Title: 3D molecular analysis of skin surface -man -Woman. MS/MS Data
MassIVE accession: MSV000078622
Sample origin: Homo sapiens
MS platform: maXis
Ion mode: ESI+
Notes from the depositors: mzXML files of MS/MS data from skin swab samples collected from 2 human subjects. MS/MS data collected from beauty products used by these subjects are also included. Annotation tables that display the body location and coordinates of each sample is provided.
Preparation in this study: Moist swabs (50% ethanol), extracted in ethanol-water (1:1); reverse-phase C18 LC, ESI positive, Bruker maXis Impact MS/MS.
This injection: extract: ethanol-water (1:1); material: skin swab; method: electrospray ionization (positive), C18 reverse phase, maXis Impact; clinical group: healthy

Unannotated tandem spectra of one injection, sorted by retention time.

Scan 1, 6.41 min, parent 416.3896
```
peak(297.278, 999)
peak(414.283, 470)
peak(347.163, 364)
peak(414.329, 353)
peak(331.907, 323)
peak(217.078, 300)
peak(392.191, 288)
peak(399.707, 288)
peak(205.195, 282)
peak(337.163, 282)
peak(395.204, 282)
peak(394.152, 276)
peak(354.276, 270)
peak(354.943, 270)
peak(135.010, 264)
peak(301.228, 264)
peak(370.152, 264)
peak(352.170, 259)
peak(414.361, 259)
peak(109.101, 253)
peak(134.078, 247)
peak(313.114, 247)
peak(140.884, 235)
peak(293.281, 235)
peak(295.956, 229)
peak(298.278, 223)
peak(133.951, 217)
peak(151.146, 217)
```

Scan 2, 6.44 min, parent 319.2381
```
peak(301.210, 999)
peak(317.290, 566)
peak(194.802, 426)
peak(238.137, 406)
peak(317.178, 393)
peak(300.848, 353)
peak(308.081, 353)
peak(303.224, 333)
peak(151.099, 320)
peak(110.974, 313)
peak(288.050, 313)
peak(171.113, 306)
peak(298.134, 306)
peak(301.138, 306)
peak(97.103, 300)
peak(211.170, 300)
peak(150.042, 293)
peak(302.227, 293)
peak(317.211, 293)
peak(181.089, 280)
peak(301.183, 273)
peak(305.266, 266)
peak(182.151, 260)
peak(275.153, 260)
peak(209.268, 253)
peak(317.106, 226)
peak(302.296, 220)
peak(309.119, 206)
```

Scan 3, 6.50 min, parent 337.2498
```
peak(291.194, 999)
peak(255.175, 725)
peak(290.694, 395)
peak(160.082, 363)
peak(165.124, 346)
peak(335.174, 346)
peak(121.067, 322)
peak(168.104, 322)
peak(225.148, 322)
peak(289.765, 298)
peak(292.209, 298)
peak(237.159, 290)
peak(335.215, 274)
peak(245.222, 250)
peak(321.319, 242)
peak(243.079, 234)
peak(243.818, 209)
```

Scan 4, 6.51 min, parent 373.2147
```
peak(371.276, 999)
peak(371.164, 899)
peak(283.255, 460)
peak(371.336, 343)
peak(81.964, 317)
peak(271.186, 307)
peak(356.196, 296)
peak(300.361, 285)
peak(299.138, 270)
peak(338.861, 254)
peak(370.964, 254)
peak(327.344, 248)
peak(273.169, 243)
peak(305.147, 243)
peak(310.310, 243)
peak(302.175, 233)
peak(191.087, 227)
peak(199.170, 227)
peak(355.355, 222)
peak(247.036, 206)
peak(203.088, 201)
peak(345.217, 196)
peak(138.998, 190)
peak(183.211, 185)
peak(335.900, 169)
peak(324.287, 159)
peak(315.966, 153)
peak(288.191, 148)
```

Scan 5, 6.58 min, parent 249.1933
```
peak(247.164, 999)
peak(81.930, 897)
peak(112.921, 897)
peak(191.056, 897)
peak(209.989, 877)
peak(123.882, 856)
peak(189.026, 754)
peak(247.095, 754)
peak(110.105, 693)
```

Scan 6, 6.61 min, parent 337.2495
```
peak(335.182, 999)
peak(317.223, 871)
peak(299.135, 800)
peak(94.882, 728)
peak(271.170, 700)
peak(264.270, 685)
peak(289.179, 671)
peak(155.103, 585)
peak(188.884, 542)
peak(319.285, 528)
peak(291.063, 500)
peak(335.229, 485)
peak(207.057, 471)
peak(216.756, 328)
peak(249.180, 328)
peak(333.762, 300)
peak(101.027, 143)
peak(281.224, 71)
```

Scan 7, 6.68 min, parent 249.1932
```
peak(209.087, 999)
peak(229.155, 859)
peak(195.116, 841)
peak(190.109, 824)
peak(146.052, 771)
peak(233.191, 771)
peak(246.114, 684)
peak(178.060, 403)
peak(247.055, 158)
```

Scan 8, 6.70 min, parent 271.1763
```
peak(210.188, 999)
peak(250.161, 905)
peak(111.118, 858)
peak(253.198, 781)
peak(151.151, 765)
peak(126.100, 733)
peak(189.163, 687)
peak(167.140, 671)
peak(216.847, 671)
peak(243.191, 671)
peak(109.101, 655)
peak(195.063, 655)
peak(269.191, 640)
peak(157.100, 624)
peak(167.184, 624)
peak(191.181, 624)
peak(130.094, 609)
peak(209.194, 593)
peak(253.072, 593)
peak(136.123, 578)
peak(211.083, 578)
peak(197.192, 515)
peak(216.891, 468)
peak(267.887, 390)
peak(111.081, 374)
peak(255.207, 312)
peak(269.116, 281)
```

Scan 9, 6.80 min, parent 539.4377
```
peak(221.134, 999)
peak(213.221, 941)
peak(257.249, 890)
peak(301.274, 773)
peak(177.112, 739)
peak(133.086, 722)
peak(461.658, 596)
peak(524.296, 571)
peak(371.220, 563)
peak(295.227, 529)
peak(480.996, 529)
peak(210.110, 512)
peak(177.137, 496)
peak(205.140, 454)
peak(283.173, 454)
peak(258.259, 445)
peak(131.062, 437)
peak(407.367, 437)
peak(322.948, 428)
peak(515.353, 428)
peak(537.336, 428)
peak(209.153, 420)
peak(302.279, 411)
peak(145.101, 395)
peak(300.147, 395)
peak(451.208, 395)
peak(188.097, 386)
peak(327.200, 386)
```

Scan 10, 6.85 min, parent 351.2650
```
peak(309.215, 999)
peak(344.201, 805)
peak(230.139, 765)
peak(334.315, 740)
peak(310.216, 675)
peak(111.118, 636)
peak(309.193, 610)
peak(348.750, 610)
peak(309.203, 597)
peak(331.309, 597)
peak(349.230, 597)
peak(130.996, 571)
peak(308.892, 558)
peak(168.145, 545)
peak(291.155, 545)
peak(123.117, 519)
peak(219.207, 519)
peak(321.191, 506)
peak(349.186, 480)
peak(181.159, 467)
peak(324.373, 467)
peak(254.245, 454)
peak(305.196, 454)
peak(333.297, 441)
peak(293.210, 428)
peak(245.157, 415)
peak(349.263, 415)
peak(305.773, 389)
```

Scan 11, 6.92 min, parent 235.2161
```
peak(217.197, 999)
peak(215.180, 863)
peak(95.086, 787)
peak(123.117, 772)
peak(208.052, 772)
peak(107.090, 757)
peak(140.945, 727)
peak(208.101, 696)
peak(218.195, 696)
peak(193.981, 682)
peak(219.210, 666)
peak(233.114, 666)
peak(191.938, 651)
peak(210.003, 636)
peak(214.081, 636)
peak(214.130, 621)
peak(132.005, 606)
peak(193.098, 606)
peak(111.085, 591)
peak(233.228, 575)
peak(210.136, 500)
peak(99.080, 485)
peak(229.077, 303)
peak(192.186, 212)
peak(109.097, 136)
peak(144.055, 136)
peak(91.883, 91)
```

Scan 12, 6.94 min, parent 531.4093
```
peak(529.351, 999)
peak(529.298, 579)
peak(313.214, 541)
peak(415.306, 511)
peak(517.900, 488)
peak(528.066, 473)
peak(138.982, 465)
peak(152.121, 457)
peak(370.248, 457)
peak(387.255, 450)
peak(361.693, 435)
peak(147.116, 419)
peak(180.113, 419)
peak(529.440, 412)
peak(243.154, 404)
peak(347.929, 404)
peak(142.122, 389)
peak(232.129, 389)
peak(247.174, 381)
peak(193.084, 374)
peak(433.322, 374)
peak(160.137, 358)
peak(447.168, 351)
peak(184.225, 343)
peak(371.251, 320)
peak(377.223, 320)
peak(419.266, 320)
peak(202.994, 313)
```

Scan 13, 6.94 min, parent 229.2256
```
peak(207.121, 999)
peak(227.146, 921)
peak(111.079, 874)
peak(167.097, 858)
peak(186.961, 858)
peak(125.095, 811)
peak(182.138, 733)
peak(127.151, 718)
peak(145.934, 687)
peak(92.047, 624)
peak(96.944, 624)
peak(192.150, 624)
peak(210.093, 624)
peak(191.178, 609)
peak(169.109, 577)
peak(227.198, 577)
peak(131.067, 546)
peak(158.104, 453)
peak(227.036, 406)
peak(170.957, 156)
peak(224.894, 140)
peak(203.065, 78)
```

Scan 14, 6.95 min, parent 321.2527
```
peak(131.001, 999)
peak(276.201, 999)
peak(238.168, 959)
peak(232.153, 940)
peak(193.114, 920)
peak(229.203, 899)
peak(165.127, 879)
peak(237.070, 879)
peak(137.100, 839)
peak(155.148, 839)
peak(266.179, 839)
peak(319.174, 839)
peak(171.121, 819)
peak(96.047, 800)
peak(257.182, 779)
peak(159.118, 699)
peak(319.224, 699)
peak(275.198, 679)
peak(119.092, 660)
peak(163.113, 660)
peak(207.138, 660)
peak(217.196, 660)
peak(230.202, 660)
peak(319.149, 660)
peak(259.203, 639)
peak(153.161, 520)
peak(132.935, 500)
peak(240.761, 440)
```

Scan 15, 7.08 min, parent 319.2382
```
peak(317.204, 999)
peak(279.162, 211)
peak(258.163, 196)
peak(287.186, 192)
peak(162.154, 188)
peak(281.174, 188)
peak(299.208, 188)
peak(317.085, 173)
peak(209.087, 162)
peak(295.259, 158)
peak(110.974, 155)
peak(279.099, 155)
peak(94.898, 151)
peak(160.130, 151)
peak(205.184, 147)
peak(299.252, 143)
peak(297.173, 139)
peak(182.146, 128)
peak(262.011, 128)
peak(166.108, 124)
peak(290.138, 124)
peak(165.975, 117)
peak(259.953, 117)
peak(238.076, 87)
peak(304.178, 87)
peak(275.216, 53)
peak(290.216, 38)
```

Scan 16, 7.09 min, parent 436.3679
```
peak(227.200, 999)
peak(387.759, 704)
peak(142.082, 659)
peak(322.251, 636)
peak(269.185, 522)
peak(397.193, 522)
peak(273.081, 511)
peak(349.989, 511)
peak(391.282, 511)
peak(396.238, 511)
peak(239.149, 488)
peak(113.099, 466)
peak(289.146, 454)
peak(253.177, 443)
peak(243.235, 409)
peak(215.168, 397)
peak(197.187, 386)
peak(279.156, 386)
peak(359.219, 386)
peak(369.234, 386)
peak(210.001, 340)
peak(287.689, 340)
peak(89.883, 318)
peak(319.066, 318)
peak(434.255, 307)
peak(421.355, 284)
peak(375.212, 261)
peak(329.212, 227)
```

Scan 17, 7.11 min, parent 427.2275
```
peak(425.372, 999)
peak(425.221, 844)
peak(142.944, 749)
peak(425.265, 725)
peak(338.209, 618)
peak(383.187, 606)
peak(259.168, 594)
peak(102.092, 582)
peak(188.943, 582)
peak(269.178, 547)
peak(311.288, 547)
peak(366.398, 547)
peak(389.198, 523)
peak(200.025, 511)
peak(371.160, 511)
peak(384.384, 511)
peak(299.328, 488)
peak(339.697, 488)
peak(297.121, 452)
peak(424.363, 440)
peak(239.196, 428)
peak(356.260, 428)
peak(385.243, 428)
peak(265.154, 416)
peak(323.249, 404)
peak(394.425, 404)
peak(397.280, 404)
peak(322.208, 392)
```

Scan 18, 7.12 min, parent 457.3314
```
peak(181.087, 999)
peak(454.285, 963)
peak(286.141, 944)
peak(310.174, 944)
peak(336.331, 872)
peak(301.228, 817)
peak(418.264, 817)
peak(174.143, 799)
peak(157.035, 781)
peak(455.194, 763)
peak(297.194, 745)
peak(243.042, 726)
peak(341.269, 726)
peak(251.927, 708)
peak(337.310, 708)
peak(335.187, 690)
peak(377.235, 690)
peak(454.219, 690)
peak(277.257, 672)
peak(313.142, 672)
peak(455.458, 672)
peak(331.215, 654)
peak(394.963, 654)
peak(409.273, 654)
peak(203.071, 636)
peak(269.221, 636)
peak(217.184, 599)
peak(311.254, 581)
```

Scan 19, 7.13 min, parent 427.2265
```
peak(364.287, 999)
peak(267.161, 984)
peak(279.209, 954)
peak(311.290, 908)
peak(142.942, 893)
peak(201.187, 803)
peak(292.223, 803)
peak(208.185, 772)
peak(322.162, 742)
peak(130.039, 727)
peak(229.212, 697)
peak(133.078, 681)
peak(318.128, 681)
peak(385.164, 681)
peak(420.241, 681)
peak(111.116, 666)
peak(273.025, 666)
peak(302.196, 666)
peak(344.058, 666)
peak(110.099, 636)
peak(131.006, 636)
peak(197.109, 636)
peak(141.087, 621)
peak(158.994, 621)
peak(276.793, 621)
peak(384.303, 621)
peak(424.133, 621)
peak(385.189, 606)
```

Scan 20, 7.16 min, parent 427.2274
```
peak(385.157, 999)
peak(386.156, 624)
peak(359.216, 585)
peak(273.025, 554)
peak(397.082, 468)
peak(151.097, 429)
peak(345.122, 414)
peak(348.256, 382)
peak(169.016, 367)
peak(238.123, 359)
peak(274.033, 359)
peak(293.209, 359)
peak(310.283, 359)
peak(390.189, 359)
peak(425.220, 359)
peak(198.150, 351)
peak(125.095, 343)
peak(288.206, 343)
peak(311.279, 343)
peak(364.177, 343)
peak(127.095, 336)
peak(103.051, 328)
peak(327.197, 328)
peak(142.937, 320)
peak(173.134, 320)
peak(192.871, 320)
peak(293.756, 320)
peak(347.266, 320)
```

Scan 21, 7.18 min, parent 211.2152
```
peak(123.122, 999)
peak(95.057, 719)
peak(109.102, 607)
peak(209.108, 476)
peak(163.902, 467)
peak(177.105, 439)
peak(193.195, 439)
peak(123.038, 420)
peak(138.136, 420)
peak(194.203, 411)
peak(200.124, 401)
peak(95.084, 355)
peak(135.122, 355)
peak(137.135, 345)
peak(114.060, 308)
peak(171.095, 308)
peak(164.197, 215)
peak(113.880, 149)
peak(163.981, 103)
```

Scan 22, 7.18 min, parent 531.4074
```
peak(529.349, 999)
peak(308.235, 410)
peak(355.228, 410)
peak(314.219, 397)
peak(387.775, 397)
peak(133.114, 384)
peak(277.191, 378)
peak(483.313, 365)
peak(188.109, 352)
peak(298.214, 352)
peak(421.016, 352)
peak(418.822, 339)
peak(323.188, 320)
peak(347.150, 314)
peak(266.150, 301)
peak(222.133, 295)
peak(283.147, 295)
peak(369.904, 288)
peak(463.337, 282)
peak(487.878, 282)
peak(142.084, 275)
peak(265.138, 275)
peak(279.156, 275)
peak(413.251, 275)
peak(428.246, 275)
peak(259.113, 269)
peak(395.379, 263)
peak(523.122, 263)
```

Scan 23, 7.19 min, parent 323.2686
```
peak(200.127, 999)
peak(269.129, 999)
peak(321.273, 813)
peak(187.029, 799)
peak(125.101, 770)
peak(152.085, 713)
peak(193.159, 671)
peak(159.044, 656)
peak(267.269, 642)
peak(268.157, 642)
peak(154.131, 628)
peak(177.127, 628)
peak(241.206, 614)
peak(285.136, 599)
peak(173.131, 571)
peak(321.237, 571)
peak(260.242, 557)
peak(305.214, 557)
peak(321.159, 557)
peak(102.932, 514)
peak(149.064, 485)
peak(320.001, 457)
peak(277.138, 428)
peak(215.869, 243)
peak(214.871, 214)
peak(216.001, 185)
peak(190.098, 143)
```

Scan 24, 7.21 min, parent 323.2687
```
peak(321.237, 999)
peak(204.087, 949)
peak(303.904, 882)
peak(285.274, 866)
peak(263.824, 782)
peak(283.207, 733)
peak(149.017, 666)
peak(159.001, 666)
peak(321.155, 649)
peak(125.846, 633)
peak(303.165, 633)
peak(295.310, 616)
peak(180.977, 599)
peak(254.289, 599)
peak(263.133, 599)
peak(308.724, 599)
peak(165.129, 566)
peak(105.995, 549)
peak(139.012, 533)
peak(175.156, 533)
peak(267.164, 516)
peak(306.174, 466)
peak(319.780, 400)
```

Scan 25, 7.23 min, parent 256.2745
```
peak(128.986, 999)
peak(225.034, 941)
peak(238.012, 922)
peak(198.012, 884)
peak(241.732, 884)
peak(237.214, 865)
peak(141.123, 846)
peak(135.068, 807)
peak(133.002, 788)
peak(211.132, 788)
peak(209.181, 711)
peak(168.101, 672)
peak(237.125, 672)
peak(152.006, 653)
peak(195.806, 653)
peak(205.799, 615)
peak(175.865, 557)
```

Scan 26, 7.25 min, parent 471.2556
```
peak(195.122, 999)
peak(333.214, 981)
peak(469.383, 910)
peak(215.110, 892)
peak(218.006, 892)
peak(219.101, 892)
peak(321.773, 892)
peak(442.471, 874)
peak(439.754, 856)
peak(469.258, 785)
peak(253.176, 731)
peak(283.187, 731)
peak(337.229, 731)
peak(457.759, 731)
peak(182.934, 713)
peak(219.997, 713)
peak(173.134, 678)
peak(425.700, 678)
peak(243.201, 660)
peak(371.194, 660)
peak(450.655, 660)
peak(144.003, 642)
peak(263.210, 642)
peak(429.272, 624)
peak(441.316, 624)
peak(468.797, 624)
peak(469.209, 535)
peak(469.335, 517)
```

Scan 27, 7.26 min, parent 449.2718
```
peak(369.297, 999)
peak(370.302, 499)
peak(447.322, 177)
peak(447.180, 160)
peak(344.006, 135)
peak(272.187, 118)
peak(139.113, 112)
peak(417.308, 108)
peak(391.101, 97)
peak(263.185, 95)
peak(369.257, 95)
peak(429.346, 95)
peak(299.834, 89)
peak(370.221, 89)
peak(211.075, 87)
peak(243.219, 87)
peak(269.198, 87)
peak(391.223, 87)
peak(410.280, 87)
peak(372.392, 85)
peak(447.113, 85)
peak(149.100, 82)
peak(389.155, 82)
peak(447.276, 78)
peak(388.276, 76)
peak(317.177, 74)
peak(157.844, 72)
peak(433.384, 72)
```

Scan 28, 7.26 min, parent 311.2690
```
peak(309.132, 999)
peak(129.939, 650)
peak(149.056, 627)
peak(96.090, 569)
peak(263.236, 569)
peak(111.121, 535)
peak(216.056, 535)
peak(155.845, 511)
peak(210.119, 511)
peak(278.288, 511)
peak(139.111, 465)
peak(209.099, 465)
peak(269.211, 465)
peak(297.214, 441)
peak(91.057, 407)
peak(185.226, 407)
peak(144.129, 395)
peak(228.054, 360)
peak(258.246, 348)
peak(164.149, 337)
peak(228.117, 337)
peak(202.164, 314)
peak(293.295, 314)
peak(176.893, 174)
peak(112.928, 93)
peak(309.673, 93)
peak(219.882, 70)
peak(269.247, 58)
```

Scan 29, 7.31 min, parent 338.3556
```
peak(311.188, 999)
peak(336.254, 944)
peak(321.305, 699)
peak(119.090, 677)
peak(164.152, 588)
peak(288.206, 588)
peak(277.212, 577)
peak(267.216, 566)
peak(336.292, 522)
peak(292.209, 510)
peak(322.309, 510)
peak(328.321, 510)
peak(237.208, 477)
peak(207.213, 466)
peak(336.189, 455)
peak(282.280, 444)
peak(285.186, 444)
peak(295.187, 444)
peak(199.190, 433)
peak(233.225, 433)
peak(271.174, 411)
peak(278.710, 400)
peak(242.116, 389)
peak(293.183, 366)
peak(299.204, 366)
peak(280.188, 333)
peak(307.132, 289)
peak(265.171, 244)
```

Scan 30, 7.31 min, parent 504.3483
```
peak(502.384, 999)
peak(501.379, 792)
peak(434.998, 567)
peak(466.985, 531)
peak(409.415, 522)
peak(413.273, 477)
peak(421.249, 468)
peak(177.116, 441)
peak(493.322, 414)
peak(495.100, 414)
peak(385.025, 378)
peak(493.689, 378)
peak(502.327, 369)
peak(136.990, 360)
peak(468.354, 360)
peak(463.997, 351)
peak(334.800, 342)
peak(433.078, 342)
peak(466.328, 342)
peak(498.529, 342)
peak(271.184, 333)
peak(161.119, 324)
peak(396.305, 324)
peak(404.765, 324)
peak(426.350, 324)
peak(463.191, 324)
peak(493.830, 324)
peak(449.777, 315)
```

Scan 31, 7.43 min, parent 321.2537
```
peak(277.219, 999)
peak(319.151, 975)
peak(139.903, 734)
peak(280.304, 650)
peak(195.144, 638)
peak(310.234, 590)
peak(315.380, 590)
peak(319.268, 542)
peak(125.938, 517)
peak(75.968, 505)
peak(91.055, 505)
peak(148.930, 505)
peak(179.143, 494)
peak(135.116, 482)
peak(319.226, 457)
peak(278.229, 446)
peak(235.776, 397)
peak(293.170, 397)
peak(113.021, 385)
peak(160.798, 385)
peak(173.134, 385)
peak(201.156, 373)
peak(236.048, 373)
peak(318.732, 313)
```

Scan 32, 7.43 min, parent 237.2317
```
peak(219.209, 999)
peak(210.928, 474)
peak(221.200, 448)
peak(111.083, 413)
peak(160.133, 405)
peak(127.113, 379)
peak(121.101, 370)
peak(111.119, 344)
peak(177.166, 310)
peak(141.161, 301)
peak(219.923, 301)
peak(97.100, 284)
peak(197.229, 276)
peak(219.154, 276)
```

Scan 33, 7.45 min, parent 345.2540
```
peak(241.231, 999)
peak(237.221, 920)
peak(273.188, 824)
peak(293.176, 761)
peak(226.084, 729)
peak(125.017, 682)
peak(198.113, 682)
peak(219.211, 682)
peak(123.115, 666)
peak(245.229, 650)
peak(246.152, 650)
peak(299.194, 650)
peak(321.231, 650)
peak(268.868, 634)
peak(308.302, 634)
peak(263.001, 603)
peak(282.249, 587)
peak(288.040, 571)
peak(283.241, 555)
peak(233.064, 539)
peak(255.229, 539)
peak(302.089, 539)
peak(323.793, 539)
peak(189.164, 523)
peak(212.213, 523)
peak(281.174, 523)
peak(304.269, 507)
peak(343.084, 507)
```

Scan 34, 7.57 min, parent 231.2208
```
peak(193.139, 999)
peak(159.104, 945)
peak(121.103, 910)
peak(162.012, 839)
peak(175.156, 785)
peak(173.131, 749)
peak(81.953, 713)
peak(149.134, 607)
peak(196.238, 571)
peak(229.086, 446)
peak(195.102, 303)
```

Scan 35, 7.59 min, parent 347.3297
```
peak(133.091, 999)
peak(345.147, 717)
peak(136.127, 656)
peak(106.905, 575)
peak(198.228, 535)
peak(154.081, 515)
peak(345.085, 494)
peak(327.276, 484)
peak(345.237, 484)
peak(285.872, 444)
peak(151.097, 414)
peak(286.744, 414)
peak(235.238, 404)
peak(345.269, 394)
peak(212.973, 363)
peak(253.252, 353)
peak(255.264, 343)
peak(337.752, 343)
peak(239.931, 323)
peak(345.121, 323)
peak(228.090, 313)
peak(227.973, 303)
peak(321.270, 303)
peak(113.019, 283)
peak(343.257, 283)
peak(304.234, 272)
peak(153.107, 192)
peak(220.960, 192)
```

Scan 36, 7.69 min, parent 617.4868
```
peak(307.187, 999)
peak(325.206, 622)
peak(582.467, 601)
peak(351.224, 536)
peak(615.434, 514)
peak(349.244, 456)
peak(133.086, 442)
peak(325.273, 434)
peak(188.097, 427)
peak(199.131, 420)
peak(265.141, 369)
peak(317.212, 362)
peak(322.240, 362)
peak(91.054, 348)
peak(123.015, 348)
peak(313.207, 348)
peak(546.345, 348)
peak(613.320, 348)
peak(470.893, 340)
peak(255.156, 333)
peak(347.298, 333)
peak(567.175, 333)
peak(614.144, 333)
peak(105.004, 326)
peak(243.151, 326)
peak(338.169, 326)
peak(419.212, 326)
peak(124.079, 319)
```

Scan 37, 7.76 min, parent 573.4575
```
peak(118.970, 999)
peak(151.119, 982)
peak(381.199, 965)
peak(565.698, 948)
peak(151.952, 914)
peak(313.230, 914)
peak(503.348, 897)
peak(335.255, 880)
peak(555.504, 880)
peak(312.252, 864)
peak(527.285, 829)
peak(302.185, 778)
peak(398.348, 778)
peak(554.481, 778)
peak(142.939, 762)
peak(331.197, 762)
peak(134.025, 745)
peak(490.316, 728)
peak(383.304, 711)
peak(155.096, 677)
peak(287.061, 677)
peak(420.685, 677)
peak(271.173, 660)
peak(301.059, 660)
peak(316.284, 643)
peak(347.246, 643)
peak(516.131, 643)
peak(528.277, 643)
```

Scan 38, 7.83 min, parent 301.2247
```
peak(258.252, 999)
peak(145.125, 323)
peak(257.248, 244)
peak(259.257, 186)
peak(103.084, 161)
peak(131.090, 155)
peak(276.261, 155)
peak(97.064, 152)
peak(229.077, 146)
peak(238.233, 146)
peak(240.243, 146)
peak(290.100, 143)
peak(174.157, 140)
peak(275.259, 140)
peak(159.144, 137)
peak(261.261, 131)
peak(138.134, 128)
peak(185.177, 125)
peak(192.181, 125)
peak(211.755, 122)
peak(241.157, 119)
peak(185.153, 116)
peak(246.964, 116)
peak(277.263, 113)
peak(220.209, 110)
peak(215.194, 104)
peak(265.735, 104)
peak(104.079, 100)
```

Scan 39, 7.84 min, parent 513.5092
```
peak(239.237, 999)
peak(257.247, 727)
peak(258.250, 203)
peak(371.250, 171)
peak(510.843, 171)
peak(495.339, 161)
peak(177.121, 145)
peak(411.301, 136)
peak(95.085, 129)
peak(510.385, 129)
peak(222.145, 122)
peak(108.091, 120)
peak(229.212, 118)
peak(239.124, 115)
peak(377.215, 115)
peak(383.783, 115)
peak(237.824, 113)
peak(421.363, 111)
peak(97.137, 108)
peak(142.937, 108)
peak(166.852, 108)
peak(372.261, 108)
peak(145.098, 106)
peak(354.262, 106)
peak(396.420, 106)
peak(109.103, 104)
peak(139.141, 104)
peak(141.168, 104)
```

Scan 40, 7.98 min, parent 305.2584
```
peak(303.106, 999)
peak(289.183, 505)
peak(303.072, 494)
peak(99.041, 458)
peak(246.880, 411)
peak(166.018, 341)
```

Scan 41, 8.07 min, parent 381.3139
```
peak(379.169, 999)
peak(321.205, 897)
peak(379.324, 745)
peak(265.991, 694)
peak(378.689, 694)
peak(379.297, 678)
peak(314.693, 627)
peak(106.981, 610)
peak(379.708, 610)
peak(194.136, 593)
peak(327.232, 576)
peak(378.406, 576)
peak(379.258, 576)
peak(324.240, 525)
peak(366.382, 525)
peak(315.227, 508)
peak(246.880, 474)
peak(341.173, 440)
peak(321.969, 423)
peak(332.389, 423)
peak(135.003, 220)
```

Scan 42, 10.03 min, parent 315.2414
```
peak(312.375, 999)
peak(151.954, 602)
peak(134.999, 566)
peak(107.086, 529)
peak(200.862, 494)
peak(313.209, 481)
peak(181.038, 445)
peak(300.969, 373)
peak(231.090, 361)
peak(232.220, 325)
peak(286.030, 277)
peak(311.963, 265)
peak(140.122, 217)
peak(140.023, 168)
peak(313.688, 108)
```

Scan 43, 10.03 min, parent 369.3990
```
peak(326.333, 999)
peak(367.156, 922)
peak(95.084, 865)
peak(267.991, 865)
peak(213.824, 826)
peak(254.165, 826)
peak(287.871, 826)
peak(325.344, 749)
peak(324.325, 692)
peak(367.377, 692)
peak(135.001, 615)
peak(96.923, 577)
peak(229.200, 538)
peak(334.126, 423)
peak(365.412, 365)
```

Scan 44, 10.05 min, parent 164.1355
```
peak(120.099, 999)
peak(162.136, 972)
peak(125.989, 638)
peak(102.092, 569)
peak(146.100, 361)
peak(136.039, 347)
peak(103.877, 305)
peak(84.956, 291)
```

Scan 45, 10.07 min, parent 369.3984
```
peak(302.930, 999)
peak(324.320, 980)
peak(112.896, 811)
peak(325.331, 811)
peak(274.144, 792)
peak(163.922, 754)
peak(287.280, 735)
peak(286.950, 717)
peak(166.948, 697)
peak(354.261, 679)
peak(196.860, 641)
peak(367.374, 641)
peak(308.127, 584)
peak(245.235, 566)
peak(297.218, 566)
peak(301.961, 566)
peak(151.959, 471)
peak(120.091, 339)
peak(196.096, 226)
```
